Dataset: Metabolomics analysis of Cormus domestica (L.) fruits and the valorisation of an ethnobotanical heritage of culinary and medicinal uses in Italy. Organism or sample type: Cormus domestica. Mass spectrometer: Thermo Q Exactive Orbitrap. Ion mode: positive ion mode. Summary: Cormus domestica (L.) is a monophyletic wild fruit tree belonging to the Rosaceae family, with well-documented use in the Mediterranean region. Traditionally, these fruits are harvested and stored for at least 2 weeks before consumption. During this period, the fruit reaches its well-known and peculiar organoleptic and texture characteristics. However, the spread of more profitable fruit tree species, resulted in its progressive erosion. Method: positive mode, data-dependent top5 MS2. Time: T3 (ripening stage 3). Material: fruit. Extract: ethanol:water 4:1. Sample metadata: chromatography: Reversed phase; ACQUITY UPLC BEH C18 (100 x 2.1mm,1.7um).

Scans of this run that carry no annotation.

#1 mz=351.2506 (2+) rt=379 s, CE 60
m/e,rel_int (%)
69.0699,14
79.0543,10
96.0808,16
113.1073,4
114.0915,100
209.1650,4
285.7031,7
342.2451,13
342.7423,4
351.2486,13
475.3259,5
588.4103,17

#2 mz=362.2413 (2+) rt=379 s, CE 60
m/e,rel_int (%)
77.9443,4
362.2417,50
701.4944,100
702.4973,15

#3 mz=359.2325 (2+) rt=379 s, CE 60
m/e,rel_int (%)
55.0545,2
56.9650,5
67.0543,1
69.0699,10
79.0543,4
89.8077,1
96.0808,17
113.1074,1
114.0915,5
142.0704,1
166.1591,1
168.0336,1
168.5837,1
170.0491,3
180.6016,3
188.0597,4
189.1156,1
189.6070,2
209.1653,1
214.6333,2
215.6401,1
216.1202,1
219.1333,1
228.1386,4
236.6524,1
237.1436,4
265.1225,3
266.6701,2
275.6750,2
282.1484,1
283.1334,2
284.6816,1
293.6866,3
350.2289,3
359.2335,100
378.2051,1

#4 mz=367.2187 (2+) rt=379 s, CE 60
m/e,rel_int (%)
55.0545,6
69.0699,48
72.9371,4
79.0543,21
96.0808,64
113.1075,10
114.0914,77
156.0104,6
168.0108,5
184.0061,4
185.0371,10
186.0211,7
188.5880,5
209.1649,9
213.0322,14
239.0475,4
244.6373,4
245.1299,32
245.6325,4
253.0623,4
280.1114,13
281.0949,10
292.6674,6
298.1227,5
299.1059,7
301.6722,53
302.1742,7
310.1871,4
349.2086,5
358.2142,100
358.7159,16
367.2196,98
375.1837,4
376.1686,8
394.1797,4
507.2652,4

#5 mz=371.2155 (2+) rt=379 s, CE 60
m/e,rel_int (%)
55.0544,4
67.0543,9
69.0699,50
79.0543,20
84.0808,5
86.0966,5
94.0652,6
95.0492,5
96.0809,70
97.0650,5
111.0920,3
112.0760,5
113.1073,12
114.0915,100
115.0946,3
189.1394,3
209.1651,9
249.1271,18
271.0787,7
288.1049,9
289.0887,7
296.6642,4
305.6696,46
306.1714,6
307.0995,4
314.1833,6
322.2503,3
353.2052,6
362.2118,97
362.7138,16
371.2167,58
384.1631,7
402.1763,4
497.2480,4

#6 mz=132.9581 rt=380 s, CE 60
m/e,rel_int (%)
56.9424,14
59.9303,4
68.9822,17
72.9372,10
86.9928,55
90.9478,8
91.0241,6
104.9635,6
105.0034,100
105.0701,5
118.9673,3
119.0191,26
122.9741,3
123.0139,21

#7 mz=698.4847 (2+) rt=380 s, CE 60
m/e,rel_int (%)
114.0915,10
237.1436,5
275.6755,4
284.6805,3
293.6852,4
359.2333,100
359.7343,16
663.5061,7
681.5182,12

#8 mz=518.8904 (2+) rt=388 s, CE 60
m/e,rel_int (%)
79.0543,10
96.0808,25
113.1074,8
114.0915,100
209.1652,10
227.1755,6
228.1597,11
322.2493,3
341.2435,5
565.4443,5
566.4291,4
678.5273,6
679.5155,4
791.6134,3

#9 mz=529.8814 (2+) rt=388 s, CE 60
m/e,rel_int (%)
79.0543,16
96.0808,24
97.0648,3
113.1073,4
114.0915,100
209.1652,5
227.1756,9
228.1597,7
351.7429,4
407.7932,4
408.2850,9
416.7983,7
464.3342,5
464.8277,15
473.3401,25
473.8410,4
520.8774,9
521.3699,16
529.8823,67
588.4083,4
606.4201,5
700.5106,3
701.4949,6
719.5043,8
814.5788,4
832.5884,8

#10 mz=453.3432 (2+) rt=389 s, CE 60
m/e,rel_int (%)
69.0699,15
79.0543,10
96.0808,22
113.1074,5
114.0915,100
209.1650,5
227.1756,4
228.1595,8
341.2437,4
434.3492,4
435.3334,6
547.4333,6
548.4182,9
660.5162,4
661.5029,5

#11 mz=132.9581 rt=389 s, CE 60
m/e,rel_int (%)
56.9424,14
59.9304,4
68.9822,17
72.9372,9
86.9928,51
90.9477,8
91.0241,3
104.9636,5
105.0034,100
105.0702,3
118.9675,4
119.0191,27
122.9740,3
123.0140,22

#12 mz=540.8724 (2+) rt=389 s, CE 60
m/e,rel_int (%)
79.0543,1
91.4580,1
91.4638,1
96.0806,1
114.0914,4
135.2171,2
227.1801,1
259.5168,1
277.4522,1
540.8732,100
547.3511,1
588.4136,1
606.4255,1
814.5702,1
968.3618,1
1058.7566,8
1059.7542,2
